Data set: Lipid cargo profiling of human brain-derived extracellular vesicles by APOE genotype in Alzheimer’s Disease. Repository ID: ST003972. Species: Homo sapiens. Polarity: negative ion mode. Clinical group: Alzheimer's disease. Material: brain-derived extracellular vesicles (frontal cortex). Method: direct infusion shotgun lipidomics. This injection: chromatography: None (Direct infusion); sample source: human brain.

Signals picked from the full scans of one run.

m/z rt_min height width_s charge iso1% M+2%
699.480 0.48 1.1e5 10 - - -
582.284 0.48 1.0e5 29 - - -
821.518 0.48 1.0e5 4 - - -
627.532 0.48 1.0e5 7 - - -
608.321 0.48 9.6e4 7 - - -
870.553 0.48 9.6e4 24 - - -
992.925 0.48 9.3e4 8 - - -
809.671 0.48 9.1e4 5 - - -
756.555 0.48 9.0e4 16 - - -
607.936 0.49 1.2e5 7 - - -
614.529 0.49 1.2e5 30 - - -
799.567 0.49 9.7e4 7 - - -
594.342 0.49 9.3e4 13 - - -
926.935 0.49 9.3e4 8 - - -
949.530 0.50 1.3e5 50 - - -
775.937 0.50 1.3e5 15 - - -
825.934 0.50 9.9e4 10 - - -
851.528 0.50 9.8e4 14 - - -
912.569 0.50 9.5e4 16 - - -
742.333 0.50 9.2e4 16 - - -
893.539 0.51 1.5e5 12 - - -
762.507 0.51 1.3e5 30 - - -
875.931 0.52 1.1e5 12 - - -
859.628 0.52 1.0e5 27 - - -
774.543 0.53 4.0e5 39 - - -
892.535 0.53 2.4e5 22 - - -
737.511 0.53 1.3e5 21 - - -
878.668 0.53 1.2e5 24 - - -
822.531 0.53 1.2e5 36 - - -
925.927 0.53 1.2e5 9 - - -
827.521 0.53 1.1e5 9 - - -
772.551 0.54 2.2e5 35 - - -
764.560 0.54 1.6e5 15 - - -
752.560 0.54 1.5e5 23 - - -
795.598 0.54 1.4e5 23 - - -
870.624 0.54 1.3e5 43 - - -
828.540 0.54 1.1e5 11 - - -
865.574 0.55 2.0e5 16 - - -
764.538 0.55 1.3e5 13 - - -
731.488 0.55 1.1e5 9 - - -
725.939 0.55 1.1e5 12 - - -
868.606 0.55 9.5e4 16 - - -
752.501 0.56 1.1e5 21 - - -
859.536 0.57 2.6e5 53 - - -
934.540 0.57 1.5e5 10 - - -
837.585 0.57 1.2e5 32 - - -
832.608 0.57 9.6e4 6 - - -
848.654 0.58 3.1e5 11 - - -
711.981 0.58 1.3e5 3 - - -
711.626 0.58 1.2e5 23 - - -
756.519 0.58 1.1e5 48 - - -
780.518 0.58 9.4e4 7 - - -
591.404 0.58 9.1e4 10 - - -
792.556 0.58 1.9e5 16 - - -
943.804 0.58 1.3e5 8 - - -
740.524 0.58 1.1e5 3 - - -
659.539 0.59 1.1e5 29 - - -
671.595 0.59 9.6e4 13 - - -
782.569 0.59 9.3e4 5 - - -
778.539 0.60 1.7e5 20 - - -
919.676 0.60 1.4e5 16 - - -
658.573 0.60 1.3e5 17 - - -
835.647 0.60 1.2e5 26 - - -
866.520 0.60 1.1e5 5 - - -
627.532 0.60 1.0e5 4 - - -
753.545 0.60 9.4e4 7 - - -
821.518 0.60 9.1e4 5 - - -
797.534 0.61 2.3e5 17 - - -
844.536 0.61 1.9e5 29 - - -
852.506 0.61 1.3e5 11 - - -
819.538 0.61 9.7e4 4 - - -
796.563 0.62 2.4e5 7 - - -
874.675 0.62 1.2e5 3 - - -
895.632 0.62 9.3e4 5 - - -
752.560 0.63 1.3e5 9 - - -
793.559 0.63 1.0e5 9 - - -
742.498 0.63 9.2e4 5 - - -
913.583 0.64 3.5e5 94 - - -
892.932 0.64 1.3e5 20 - - -
916.619 0.64 1.3e5 27 - - -
674.268 0.64 1.2e5 31 - - -
724.529 0.64 9.7e4 11 - - -
831.524 0.64 9.3e4 3 - - -
809.518 0.64 3.7e5 55 - - -
736.406 0.64 1.1e5 23 - - -
759.942 0.64 1.0e5 10 - - -
869.555 0.64 9.5e4 24 - - -
607.936 0.64 8.9e4 4 - - -
657.487 0.68 1.1e5 17 - - -
725.939 0.68 9.3e4 6 - - -
832.515 0.70 1.9e5 30 - - -
788.507 0.70 1.1e5 4 - - -
846.622 0.70 9.1e4 7 - - -
785.518 0.71 1.1e5 13 - - -
808.528 0.71 1.1e5 10 - - -
681.524 0.71 1.0e5 31 - - -
801.513 0.71 9.8e4 8 - - -
576.955 0.71 1.3e5 23 - - -
745.523 0.72 1.1e5 25 - - -
562.315 0.73 9.8e4 28 - - -
825.933 0.73 9.1e4 17 - - -
942.928 0.75 9.1e4 10 - - -
752.561 0.76 1.5e5 24 - - -
826.679 0.76 1.2e5 6 - - -
812.509 0.76 1.1e5 6 - - -
634.337 0.76 1.1e5 29 - - -
902.547 0.76 9.5e4 53 - - -
812.663 0.76 9.2e4 4 - - -
791.541 0.77 1.4e5 6 - - -
683.503 0.77 1.1e5 51 - - -
626.952 0.77 1.0e5 23 - - -
641.351 0.78 1.4e5 49 - - -
756.556 0.78 9.7e4 17 - - -
671.595 0.78 9.2e4 4 - - -
870.555 0.79 1.0e5 12 - - -
796.517 0.79 9.0e4 27 - - -
852.506 0.79 9.0e4 6 - - -
819.538 0.79 8.9e4 11 - - -
657.487 0.81 1.2e5 9 - - -
715.004 0.81 1.1e5 42 - - -
769.504 0.82 2.2e5 34 - - -
752.534 0.82 1.2e5 31 - - -
943.806 0.82 1.1e5 13 - - -
854.521 0.82 9.6e4 8 - - -
871.536 0.82 9.1e4 3 - - -
932.524 0.83 1.8e5 150 - - -
686.605 0.83 1.4e5 35 - - -
930.672 0.84 9.5e4 6 - - -
867.522 0.84 9.4e4 20 - - -
724.530 0.85 9.0e4 10 - - -
818.583 0.86 2.6e5 94 - - -
805.543 0.88 1.1e5 52 - - -
696.374 0.88 9.7e4 12 - - -
942.928 0.90 9.5e4 6 - - -
740.524 0.91 9.4e4 23 - - -
592.363 0.92 1.0e5 17 - - -
622.373 0.96 9.0e4 17 - - -
901.547 0.98 1.6e5 26 - - -
845.568 0.98 1.3e5 7 - - -
775.937 0.98 1.1e5 4 - - -
723.981 0.98 9.9e4 4 - - -
801.566 0.98 9.3e4 10 - - -
794.508 0.98 8.9e4 7 - - -
833.649 0.99 9.7e4 3 - - -
759.942 0.99 9.6e4 10 - - -
843.520 0.99 9.4e4 29 - - -
736.488 0.99 9.3e4 14 - - -
826.561 1.00 1.2e5 38 - - -
756.556 1.00 1.0e5 4 - - -
778.540 1.00 9.6e4 7 - - -
582.284 1.01 1.3e5 98 - - -
826.490 1.01 1.3e5 5 - - -
973.785 1.01 1.2e5 31 - - -
902.548 1.01 1.1e5 9 - - -
874.675 1.01 1.1e5 34 - - -
723.480 1.01 9.4e4 11 - - -
621.445 1.01 9.0e4 18 - - -
741.505 1.02 1.2e5 80 - - -
833.520 1.03 4.6e5 114 - - -
798.533 1.03 1.3e5 72 - - -
828.540 1.03 1.1e5 15 - - -
851.529 1.03 1.0e5 28 - - -
857.541 1.03 9.9e4 5 - - -
819.538 1.03 9.3e4 7 - - -
821.518 1.03 9.2e4 32 - - -
863.567 1.04 1.2e6 94 - - -
859.664 1.04 4.3e5 16 - - -
874.609 1.04 3.6e5 71 - - -
764.538 1.04 1.5e5 31 - - -
919.676 1.04 1.4e5 31 - - -
659.539 1.04 1.3e5 6 - - -
686.605 1.04 1.3e5 32 - - -
859.629 1.04 1.2e5 33 - - -
890.686 1.04 1.2e5 7 - - -
785.518 1.04 1.1e5 5 - - -
805.504 1.04 1.0e5 5 - - -
804.517 1.04 1.0e5 7 - - -
762.508 1.04 9.4e4 13 - - -
791.541 1.05 1.6e5 22 - - -
866.660 1.05 1.4e5 24 - - -
899.531 1.05 9.3e4 10 - - -
642.947 1.08 1.1e5 17 - - -
968.945 1.08 1.0e5 8 - - -
594.342 1.10 9.8e4 15 - - -
798.553 1.11 2.0e5 8 - - -
843.632 1.11 1.5e5 36 - - -
724.529 1.11 1.1e5 13 - - -
570.466 1.11 9.3e4 12 - - -
752.560 1.12 1.3e5 7 - - -
765.526 1.12 1.2e5 16 - - -
812.509 1.12 9.7e4 20 - - -
756.556 1.12 9.5e4 8 - - -
830.630 1.12 1.1e5 19 - - -
655.564 1.12 9.2e4 16 - - -
876.938 1.13 1.2e5 30 - - -
868.607 1.13 1.1e5 21 - - -
792.938 1.13 1.0e5 19 - - -
852.506 1.13 1.0e5 12 - - -
890.687 1.13 9.8e4 6 - - -
801.566 1.13 9.7e4 12 - - -
830.592 1.13 9.3e4 5 - - -
589.498 1.14 1.3e5 38 - - -
558.284 1.14 1.3e5 77 - - -
916.619 1.14 1.1e5 22 - - -
745.523 1.14 9.8e4 13 - - -
752.501 1.15 1.3e5 25 - - -
671.595 1.15 1.2e5 34 - - -
872.568 1.15 1.1e5 5 - - -
877.656 1.16 9.6e4 6 - - -
846.622 1.17 1.2e5 31 - - -
879.672 1.17 9.2e4 14 - - -
847.664 1.18 1.7e5 38 - - -
709.945 1.18 9.8e4 8 - - -
792.556 1.19 2.0e5 30 - - -
876.652 1.19 1.3e5 26 - - -
808.528 1.19 1.1e5 8 - - -
780.570 1.20 2.0e5 26 - - -
867.596 1.21 2.9e5 72 - - -
833.554 1.21 1.6e5 29 - - -
798.565 1.21 1.5e5 54 - - -
782.569 1.21 1.3e5 8 - - -
752.560 1.21 1.2e5 15 - - -
692.944 1.21 1.2e5 14 - - -
730.549 1.21 9.4e4 15 - - -
647.466 1.22 1.1e5 6 - - -
723.480 1.22 1.1e5 7 - - -
760.949 1.22 1.1e5 18 - - -
668.379 1.22 1.0e5 5 - - -
762.507 1.24 1.0e5 8 - - -
765.526 1.27 9.5e4 9 - - -
872.843 1.27 9.1e4 10 - - -
890.686 1.27 9.0e4 9 - - -
791.541 1.29 1.5e5 10 - - -
711.627 1.29 1.2e5 19 - - -
632.492 1.29 1.0e5 12 - - -
715.510 1.29 1.0e5 6 - - -
614.529 1.30 1.2e5 40 - - -
826.561 1.30 1.1e5 16 - - -
627.532 1.30 9.8e4 13 - - -
769.572 1.30 9.5e4 3 - - -
622.373 1.30 9.0e4 11 - - -
756.519 1.32 1.1e5 8 - - -
711.981 1.33 1.2e5 18 - - -
822.529 1.35 1.1e5 21 - - -
592.950 1.35 1.1e5 6 - - -
727.492 1.35 1.0e5 5 - - -
742.941 1.35 1.0e5 6 - - -
805.504 1.35 9.7e4 3 - - -
876.590 1.36 1.3e5 29 - - -
698.605 1.36 1.3e5 36 - - -
823.533 1.36 9.8e4 9 - - -
788.584 1.36 9.3e4 3 - - -
715.004 1.40 1.1e5 16 - - -
660.554 1.40 1.0e5 23 - - -
796.516 1.41 9.4e4 17 - - -
798.534 1.42 1.3e5 17 - - -
808.528 1.42 1.1e5 6 - - -
683.503 1.42 9.4e4 17 - - -
785.518 1.42 9.3e4 11 - - -
592.950 1.43 1.1e5 9 - - -
752.559 1.44 1.1e5 9 - - -
778.540 1.44 1.1e5 30 - - -
736.405 1.44 9.4e4 17 - - -
657.487 1.44 9.0e4 13 - - -
692.944 1.44 8.9e4 15 - - -
861.643 1.45 1.3e6 36 - - -
863.659 1.45 1.2e6 36 - - -
846.642 1.45 7.0e5 38 - - -
865.655 1.45 4.0e5 29 - - -
877.674 1.45 3.9e5 36 - - -
910.555 1.45 3.4e5 71 - - -
738.541 1.45 3.1e5 36 - - -
850.637 1.45 2.9e5 8 1 80 -
763.570 1.45 2.7e5 10 - - -
797.567 1.45 2.6e5 5 - - -
740.501 1.45 2.5e5 16 - - -
821.632 1.45 2.4e5 3 - - -
575.482 1.45 1.9e5 35 - - -
818.629 1.45 1.8e5 26 - - -
795.598 1.45 1.7e5 14 - - -
880.611 1.45 1.6e5 36 - - -
781.537 1.45 1.5e5 38 - - -
886.655 1.45 1.3e5 49 - - -
876.652 1.45 1.3e5 9 1 80 -
973.785 1.45 1.2e5 44 - - -
769.573 1.45 1.1e5 7 - - -
622.373 1.45 1.1e5 23 - - -
821.518 1.45 1.1e5 8 - - -
906.660 1.45 1.1e5 8 - - -
781.573 1.45 1.0e5 6 - - -
780.518 1.45 9.9e4 26 - - -
654.496 1.45 9.3e4 10 - - -
861.551 1.46 8.0e5 216 - - -
737.997 1.46 1.6e5 17 - - -
852.506 1.46 1.2e5 17 - - -
742.498 1.46 1.2e5 40 - - -
872.568 1.46 9.8e4 13 - - -
642.947 1.46 9.6e4 6 - - -
756.519 1.46 9.4e4 13 - - -
899.531 1.47 1.1e5 9 - - -
660.524 1.47 9.6e4 6 - - -
919.676 1.48 1.3e5 18 - - -
820.519 1.48 1.3e5 95 - - -
700.602 1.48 1.3e5 44 - - -
661.548 1.48 1.2e5 7 - - -
830.555 1.48 1.1e5 34 - - -
742.942 1.49 9.3e4 4 - - -
804.517 1.49 9.3e4 13 - - -
792.938 1.51 9.1e4 15 - - -
784.515 1.53 1.7e5 11 - - -
742.334 1.53 9.8e4 39 - - -
715.004 1.53 9.6e4 17 - - -
659.948 1.53 9.5e4 10 - - -
774.540 1.54 4.7e5 73 - - -
788.583 1.54 1.1e5 9 - - -
868.607 1.54 1.1e5 38 - - -
723.480 1.54 1.0e5 7 - - -
696.374 1.54 9.5e4 6 - - -
699.479 1.58 1.1e5 8 - - -
752.560 1.61 1.2e5 19 - - -
592.363 1.61 1.1e5 25 - - -
900.527 1.62 1.0e5 35 - - -
609.950 1.63 1.1e5 7 - - -
736.405 1.63 9.2e4 16 - - -
792.556 1.64 1.9e5 42 - - -
736.487 1.65 1.0e5 9 - - -
830.521 1.66 9.0e4 13 - - -
864.651 1.70 6.8e5 6 - - -
791.541 1.70 1.9e5 12 - - -
876.652 1.70 1.5e5 7 - - -
764.538 1.70 1.3e5 10 - - -
613.497 1.70 9.5e4 9 - - -
756.556 1.70 9.2e4 31 - - -
845.538 1.71 1.4e5 31 - - -
696.374 1.71 1.1e5 8 - - -
754.539 1.72 2.7e5 68 - - -
836.621 1.72 1.5e5 32 1 51 -
814.525 1.72 1.5e5 28 - - -
837.584 1.72 1.2e5 37 - - -
976.931 1.72 1.0e5 47 - - -
876.590 1.72 9.8e4 8 - - -
558.315 1.72 9.6e4 6 - - -
801.566 1.72 9.2e4 13 - - -
803.565 1.73 2.3e5 121 - - -
804.540 1.73 2.0e5 16 - - -
810.566 1.73 1.7e5 37 - - -
725.514 1.73 1.7e5 16 - - -
659.539 1.73 1.5e5 36 - - -
949.530 1.73 1.4e5 24 - - -
658.573 1.73 1.4e5 23 - - -
846.623 1.73 1.4e5 6 - - -
833.649 1.73 1.3e5 4 - - -
874.675 1.73 1.2e5 17 - - -
880.611 1.73 1.2e5 10 - - -
852.506 1.73 1.1e5 22 - - -
830.593 1.73 1.0e5 15 - - -
909.639 1.73 1.0e5 19 - - -
872.568 1.73 9.3e4 7 - - -
632.492 1.73 9.0e4 7 - - -
634.337 1.74 1.0e5 35 - - -
739.005 1.74 1.5e5 78 - - -
822.529 1.75 1.4e5 9 - - -
892.932 1.75 1.2e5 101 - - -
812.510 1.75 1.0e5 4 - - -
627.532 1.75 1.0e5 12 - - -
746.510 1.76 1.5e5 29 - - -
867.522 1.76 1.1e5 50 - - -
843.520 1.77 1.0e5 25 - - -
642.947 1.78 1.0e5 17 - - -
842.935 1.79 9.9e4 9 - - -
901.629 1.80 2.0e5 25 - - -
866.521 1.80 9.2e4 25 - - -
829.581 1.80 9.0e4 4 - - -
728.524 1.81 1.4e5 14 - - -
686.605 1.81 1.3e5 33 - - -
731.488 1.81 1.0e5 10 - - -
833.649 1.81 1.1e5 4 - - -
655.564 1.81 9.9e4 13 - - -
698.587 1.82 9.8e4 32 - - -
792.938 1.82 9.4e4 6 - - -
752.560 1.83 1.0e5 8 - - -
737.511 1.84 1.4e5 21 - - -
752.501 1.84 1.1e5 31 - - -
765.527 1.84 1.1e5 10 - - -
660.524 1.84 1.1e5 9 - - -
782.569 1.84 1.1e5 19 - - -
647.467 1.86 1.1e5 6 - - -
774.531 1.87 2.8e5 20 - - -
714.501 1.87 2.1e5 18 2 49 -
773.554 1.87 1.1e5 20 - - -
988.846 1.87 9.4e4 4 - - -
772.523 1.88 2.7e5 42 - - -
808.528 1.88 1.2e5 16 - - -
788.583 1.88 1.0e5 9 - - -
791.542 1.88 1.1e5 5 - - -
821.518 1.88 1.1e5 27 - - -
594.379 1.88 1.1e5 10 - - -
752.534 1.88 1.0e5 34 - - -
835.569 1.88 9.5e4 8 - - -
671.595 1.89 1.2e5 19 - - -
